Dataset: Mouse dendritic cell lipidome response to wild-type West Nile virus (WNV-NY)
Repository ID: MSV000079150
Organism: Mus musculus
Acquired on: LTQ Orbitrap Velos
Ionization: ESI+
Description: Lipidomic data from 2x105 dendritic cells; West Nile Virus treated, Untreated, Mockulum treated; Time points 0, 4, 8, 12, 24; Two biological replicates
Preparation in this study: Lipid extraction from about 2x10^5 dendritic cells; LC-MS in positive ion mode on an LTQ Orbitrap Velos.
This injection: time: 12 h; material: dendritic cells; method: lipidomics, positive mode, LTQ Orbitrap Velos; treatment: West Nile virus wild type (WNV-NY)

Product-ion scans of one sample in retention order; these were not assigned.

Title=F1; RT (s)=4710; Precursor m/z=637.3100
mz, int
337.027, 1
393.090, 5
525.185, 18
581.249, 100
637.311, 40
//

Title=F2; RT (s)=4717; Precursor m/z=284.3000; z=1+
mz, int
97.077, 3
109.118, 2
111.125, 1
112.148, 3
128.155, 1
130.119, 1
140.052, 1
142.128, 3
144.155, 1
149.139, 2
150.145, 4
152.140, 1
153.166, 2
158.202, 12
164.168, 2
165.163, 1
166.205, 2
171.190, 3
172.206, 1
179.226, 2
183.227, 3
185.156, 3
196.187, 2
200.195, 3
213.243, 3
224.168, 2
227.258, 2
228.267, 4
247.287, 4
248.259, 20
249.265, 50
256.282, 12
257.092, 2
266.297, 39
267.286, 100
284.304, 36
//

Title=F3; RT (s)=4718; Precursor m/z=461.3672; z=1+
mz, int
97.115, 2
141.055, 58
141.858, 3
148.988, 12
155.124, 39
166.979, 3
173.144, 1
195.121, 3
217.236, 1
237.118, 2
275.135, 1
289.083, 100
303.185, 46
307.224, 26
317.117, 1
321.191, 45
355.284, 1
363.417, 2
367.364, 1
387.240, 2
389.330, 1
403.486, 1
411.316, 1
415.322, 1
417.389, 3
423.181, 1
425.293, 7
443.463, 12
444.327, 2
//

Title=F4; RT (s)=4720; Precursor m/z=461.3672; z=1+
mz, int
85.060, 37
141.071, 66
148.984, 15
155.099, 47
166.931, 4
183.179, 1
249.209, 2
275.231, 2
287.313, 3
289.236, 75
303.150, 100
307.132, 51
308.273, 2
320.132, 2
321.285, 34
340.819, 2
347.122, 2
387.306, 1
389.319, 1
391.439, 2
401.453, 2
415.348, 2
425.170, 7
426.036, 5
433.247, 5
443.439, 22
444.402, 2
446.965, 2
//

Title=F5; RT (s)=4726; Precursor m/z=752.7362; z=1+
mz, int
227.146, 7
282.913, 6
353.326, 15
361.274, 28
364.310, 26
367.346, 7
390.891, 9
392.304, 31
395.483, 14
465.698, 8
467.462, 9
479.576, 13
492.258, 7
493.597, 24
495.835, 25
507.419, 17
582.123, 9
611.481, 58
621.600, 13
623.821, 10
628.677, 9
641.853, 6
655.691, 13
658.289, 9
686.947, 10
688.203, 9
689.510, 18
695.593, 8
696.534, 13
716.830, 11
717.735, 9
718.920, 10
720.775, 6
734.737, 100
735.663, 33
736.304, 6
//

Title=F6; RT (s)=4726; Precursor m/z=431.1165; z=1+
mz, int
98.985, 100
138.879, 2
173.161, 2
208.955, 25
210.952, 12
242.858, 3
316.929, 18
320.926, 4
338.309, 2
361.030, 9
375.182, 3
413.081, 24
//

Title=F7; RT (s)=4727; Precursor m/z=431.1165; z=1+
mz, int
99.025, 5
125.087, 4
148.923, 4
165.011, 3
208.889, 10
210.890, 7
231.109, 6
237.112, 58
259.017, 4
261.000, 3
267.085, 4
279.346, 4
286.143, 3
290.921, 3
295.177, 4
298.348, 3
311.202, 3
313.026, 4
318.986, 52
319.890, 3
320.852, 100
321.737, 8
322.729, 4
341.055, 5
342.992, 14
344.172, 5
345.198, 3
347.372, 3
372.279, 4
375.137, 62
387.461, 7
396.272, 7
412.502, 15
413.339, 58
414.305, 20
415.071, 8
//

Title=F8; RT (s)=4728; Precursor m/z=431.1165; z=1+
mz, int
99.093, 5
125.064, 4
166.007, 1
174.195, 2
179.183, 2
203.236, 1
208.888, 17
211.015, 9
237.164, 33
271.242, 2
273.285, 3
277.311, 3
285.019, 1
298.301, 2
316.274, 1
317.388, 2
318.943, 53
320.094, 5
320.951, 100
322.082, 4
333.347, 2
343.075, 14
357.669, 3
359.028, 1
371.197, 1
372.397, 3
373.394, 2
375.260, 45
376.194, 2
387.098, 1
389.273, 2
395.160, 2
404.389, 1
413.286, 45
414.346, 16
427.344, 2
//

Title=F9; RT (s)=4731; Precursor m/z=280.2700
mz, int
95.087, 6
97.102, 3
100.077, 3
107.087, 1
109.102, 6
111.118, 2
114.093, 4
121.102, 3
123.118, 5
125.097, 1
128.108, 5
133.103, 3
135.118, 3
137.134, 4
139.113, 1
142.124, 4
147.118, 3
149.134, 4
151.113, 2
151.150, 4
153.129, 1
156.140, 3
161.134, 3
163.150, 3
165.165, 5
167.145, 2
170.156, 3
175.150, 3
179.181, 4
184.171, 4
189.166, 2
198.187, 3
221.229, 2
245.229, 34
263.240, 56
280.266, 100
//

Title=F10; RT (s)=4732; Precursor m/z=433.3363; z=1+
mz, int
98.985, 77
115.053, 5
139.084, 5
147.118, 10
149.025, 100
150.093, 4
208.954, 7
210.952, 8
215.147, 5
244.999, 30
256.894, 5
269.198, 4
321.036, 7
342.191, 4
377.095, 21
424.453, 6
//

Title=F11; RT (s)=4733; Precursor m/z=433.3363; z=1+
mz, int
85.095, 33
127.095, 60
141.132, 60
149.018, 23
167.042, 4
194.982, 3
196.051, 3
206.778, 2
208.960, 7
211.074, 2
221.280, 1
223.136, 2
224.017, 2
245.010, 3
251.068, 2
275.235, 96
278.281, 3
279.130, 3
287.957, 3
289.086, 100
293.212, 35
307.185, 34
307.981, 2
314.267, 2
315.354, 3
318.987, 6
320.998, 50
321.970, 3
322.958, 19
335.393, 3
343.032, 1
369.202, 4
377.168, 29
387.473, 2
415.485, 20
416.347, 15
//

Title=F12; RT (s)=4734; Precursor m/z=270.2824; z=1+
mz, int
109.137, 3
111.145, 2
127.169, 1
144.156, 2
158.098, 100
182.118, 1
195.187, 3
196.109, 3
208.167, 1
210.194, 7
212.176, 2
226.199, 1
228.111, 2
234.217, 4
237.864, 5
240.101, 1
252.267, 28
253.255, 12
270.281, 29
//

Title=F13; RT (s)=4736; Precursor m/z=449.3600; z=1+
mz, int
99.113, 21
141.067, 72
142.182, 55
143.127, 12
147.109, 3
149.045, 5
149.970, 4
155.159, 3
169.139, 3
191.223, 1
199.241, 2
217.122, 2
235.178, 4
289.019, 17
290.150, 94
291.162, 100
297.328, 3
308.180, 18
309.156, 24
320.246, 2
322.204, 3
327.319, 3
354.204, 2
389.247, 13
390.250, 2
391.411, 1
392.716, 3
393.331, 13
394.862, 2
404.440, 2
405.867, 3
408.270, 2
413.502, 7
420.397, 2
431.238, 32
432.224, 17
//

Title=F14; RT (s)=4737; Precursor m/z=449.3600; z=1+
mz, int
123.109, 2
141.179, 64
142.100, 63
143.158, 15
149.019, 8
150.028, 3
161.019, 2
192.196, 3
195.025, 2
207.215, 2
213.134, 2
277.269, 2
285.278, 2
289.142, 53
290.182, 100
291.101, 94
308.292, 34
309.237, 38
323.260, 2
337.317, 3
345.357, 4
351.378, 2
375.261, 4
377.349, 4
389.303, 9
393.197, 12
399.461, 3
404.375, 5
406.376, 4
407.128, 2
413.374, 6
420.463, 2
422.346, 4
431.401, 41
432.339, 9
433.333, 6
//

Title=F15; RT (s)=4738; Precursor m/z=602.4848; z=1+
mz, int
128.051, 17
156.184, 52
227.253, 18
233.181, 8
253.127, 15
276.325, 14
283.263, 10
346.155, 8
368.201, 9
414.388, 20
415.391, 10
424.373, 14
431.090, 8
435.476, 13
442.400, 14
447.497, 9
462.244, 8
462.990, 13
471.701, 15
475.407, 18
476.089, 10
492.685, 11
514.463, 11
539.513, 14
542.239, 9
544.573, 10
545.443, 15
546.449, 9
558.735, 11
564.998, 15
567.427, 16
568.710, 12
575.017, 12
584.456, 54
585.560, 100
593.817, 19
//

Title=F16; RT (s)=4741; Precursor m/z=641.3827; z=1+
mz, int
183.119, 10
194.972, 100
231.148, 9
279.263, 10
283.246, 9
294.023, 17
325.270, 6
367.204, 7
381.371, 6
385.400, 7
422.311, 12
423.372, 6
437.450, 8
441.393, 8
455.799, 9
461.488, 7
467.436, 6
529.453, 16
539.629, 6
545.627, 8
547.458, 6
555.954, 9
563.563, 6
564.581, 7
582.880, 11
584.432, 6
585.312, 38
586.160, 7
606.596, 29
607.542, 34
609.615, 6
613.771, 14
622.734, 20
623.675, 47
624.479, 64
625.634, 9
//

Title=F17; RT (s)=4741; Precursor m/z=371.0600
mz, int
116.969, 13
118.985, 2
159.017, 3
161.032, 2
192.900, 2
195.038, 100
237.086, 1
252.958, 2
268.953, 8
295.005, 2
311.000, 10
329.011, 14
353.048, 5
371.059, 8
//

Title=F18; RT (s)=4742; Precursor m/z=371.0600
mz, int
111.078, 2
129.009, 9
146.955, 7
161.067, 3
162.126, 2
177.187, 1
195.002, 23
216.250, 1
233.218, 1
237.186, 2
241.148, 9
253.033, 2
259.135, 30
259.977, 2
269.043, 3
287.147, 1
288.328, 1
295.050, 13
311.104, 6
313.130, 2
328.999, 100
330.049, 1
353.001, 17
354.206, 2
355.169, 28
//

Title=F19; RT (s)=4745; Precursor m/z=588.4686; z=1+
mz, int
128.094, 18
142.071, 100
164.087, 9
235.236, 11
245.111, 12
251.052, 12
263.187, 10
321.385, 31
322.871, 16
326.405, 16
346.371, 10
357.391, 11
380.251, 13
391.429, 13
400.215, 10
415.265, 11
420.506, 15
435.441, 9
447.421, 11
456.352, 18
485.284, 19
514.535, 10
516.673, 9
519.273, 14
526.516, 10
527.812, 13
530.346, 17
553.496, 16
565.188, 19
568.183, 11
570.544, 64
571.523, 89
574.038, 15
576.091, 10
579.009, 10
579.937, 9
//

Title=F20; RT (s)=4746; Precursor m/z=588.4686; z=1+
mz, int
128.104, 6
142.138, 79
145.174, 4
160.108, 4
184.124, 4
223.016, 5
247.123, 4
249.994, 6
282.148, 6
292.070, 5
311.242, 8
329.278, 6
361.408, 7
372.211, 10
400.319, 5
401.271, 4
441.494, 9
455.246, 7
462.362, 11
478.222, 6
479.300, 13
486.132, 5
494.321, 6
496.704, 11
527.603, 6
528.358, 7
529.127, 21
530.723, 16
538.627, 7
542.710, 4
543.713, 4
552.504, 9
553.447, 12
570.498, 100
571.626, 88
580.042, 5
//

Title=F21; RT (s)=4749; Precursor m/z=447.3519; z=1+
mz, int
85.110, 32
99.106, 23
139.961, 2
141.113, 84
149.065, 7
166.991, 1
289.154, 100
289.765, 4
307.164, 37
//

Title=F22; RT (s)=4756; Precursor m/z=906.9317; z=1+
mz, int
341.789, 16
353.355, 23
355.248, 17
405.198, 21
407.293, 31
429.263, 42
510.511, 27
521.668, 31
529.667, 39
532.451, 43
547.529, 15
579.678, 23
581.811, 10
605.791, 49
607.619, 18
625.572, 23
635.623, 100
664.630, 32
716.899, 17
736.942, 12
745.545, 28
778.220, 19
792.653, 40
822.065, 27
851.290, 33
863.619, 40
879.417, 44
889.091, 37
889.980, 34
//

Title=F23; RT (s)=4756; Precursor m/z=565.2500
mz, int
95.087, 9
97.102, 5
186.072, 3
188.175, 3
215.146, 14
220.991, 4
223.054, 12
238.961, 4
243.177, 4
271.208, 28
276.817, 3
279.117, 22
281.298, 45
282.282, 79
299.309, 98
309.329, 44
310.314, 84
327.340, 100
335.179, 17
377.096, 6
453.126, 17
475.200, 4
509.191, 53
534.283, 4
547.552, 6
565.250, 35
//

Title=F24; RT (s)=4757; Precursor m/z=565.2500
mz, int
159.059, 4
205.079, 2
215.054, 3
241.100, 4
243.134, 1
263.259, 2
271.234, 14
279.197, 7
281.255, 59
282.239, 17
283.327, 2
284.313, 2
293.169, 2
296.306, 1
299.327, 18
300.136, 1
309.311, 80
310.356, 12
311.004, 1
335.142, 26
339.386, 1
371.147, 7
391.395, 1
435.316, 1
447.183, 1
453.213, 10
463.320, 1
490.508, 2
501.515, 3
503.439, 1
505.454, 2
509.182, 100
509.837, 6
511.779, 2
547.584, 24
548.367, 5
//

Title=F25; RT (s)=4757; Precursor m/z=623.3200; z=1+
mz, int
117.011, 10
147.118, 3
155.940, 1
159.082, 2
165.033, 2
211.053, 1
215.085, 1
215.145, 2
216.149, 1
247.001, 1
271.209, 2
272.212, 3
273.213, 3
279.116, 2
280.122, 2
296.115, 2
338.148, 1
353.191, 2
361.102, 4
366.292, 1
377.090, 1
378.098, 2
387.150, 2
417.163, 7
429.067, 2
433.158, 8
434.162, 15
435.164, 11
454.132, 1
460.700, 1
510.199, 2
511.199, 3
555.192, 1
561.731, 1
566.480, 1
623.323, 100
//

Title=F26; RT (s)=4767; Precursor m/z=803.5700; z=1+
mz, int
183.228, 3
187.829, 3
203.200, 9
204.127, 5
219.138, 100
220.220, 62
221.167, 26
323.349, 3
367.685, 4
449.322, 4
489.129, 5
509.966, 10
532.411, 4
554.093, 6
558.427, 3
561.301, 5
619.151, 3
641.465, 3
662.757, 4
663.786, 3
671.783, 4
673.309, 3
684.751, 3
703.699, 4
706.086, 3
709.362, 12
710.205, 13
729.633, 6
730.599, 14
767.715, 13
768.700, 8
784.767, 12
785.926, 44
786.709, 54
787.620, 8
793.830, 3
//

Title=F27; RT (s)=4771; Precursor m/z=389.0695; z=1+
mz, int
95.134, 2
125.095, 3
135.019, 7
145.061, 12
151.158, 3
163.090, 6
179.219, 3
189.137, 3
197.243, 5
211.219, 2
219.180, 6
221.126, 2
231.049, 2
235.158, 21
239.180, 4
243.217, 4
249.976, 2
273.275, 9
277.122, 8
278.218, 4
289.154, 5
293.281, 2
305.266, 6
317.356, 3
318.263, 3
329.212, 13
331.219, 15
333.219, 6
345.264, 7
353.362, 4
354.123, 6
360.288, 2
371.119, 100
372.043, 34
//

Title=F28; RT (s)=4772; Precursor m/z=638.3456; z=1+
mz, int
195.031, 1
296.112, 1
315.389, 1
337.028, 3
338.029, 2
393.091, 9
394.094, 8
436.259, 1
470.132, 2
525.186, 7
526.189, 24
581.248, 15
582.252, 100
//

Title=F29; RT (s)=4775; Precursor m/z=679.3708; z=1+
mz, int
163.190, 8
169.038, 5
191.141, 7
194.997, 8
209.149, 6
309.383, 10
343.419, 7
349.152, 8
367.430, 5
379.411, 14
413.505, 6
447.510, 9
461.200, 9
473.445, 7
491.144, 8
519.355, 11
528.512, 8
529.966, 10
531.274, 8
536.429, 7
539.647, 7
551.348, 8
566.357, 11
609.702, 5
617.967, 14
619.555, 8
621.390, 11
623.523, 15
635.805, 7
637.683, 16
643.409, 11
644.868, 7
645.616, 23
651.450, 14
661.444, 86
662.567, 100
//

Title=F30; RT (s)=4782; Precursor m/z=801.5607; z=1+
mz, int
125.883, 5
165.150, 5
184.075, 36
205.989, 5
219.176, 100
249.034, 6
276.855, 6
295.107, 5
295.126, 5
338.356, 5
342.382, 5
490.238, 5
538.903, 5
607.955, 5
649.995, 6
774.379, 6
//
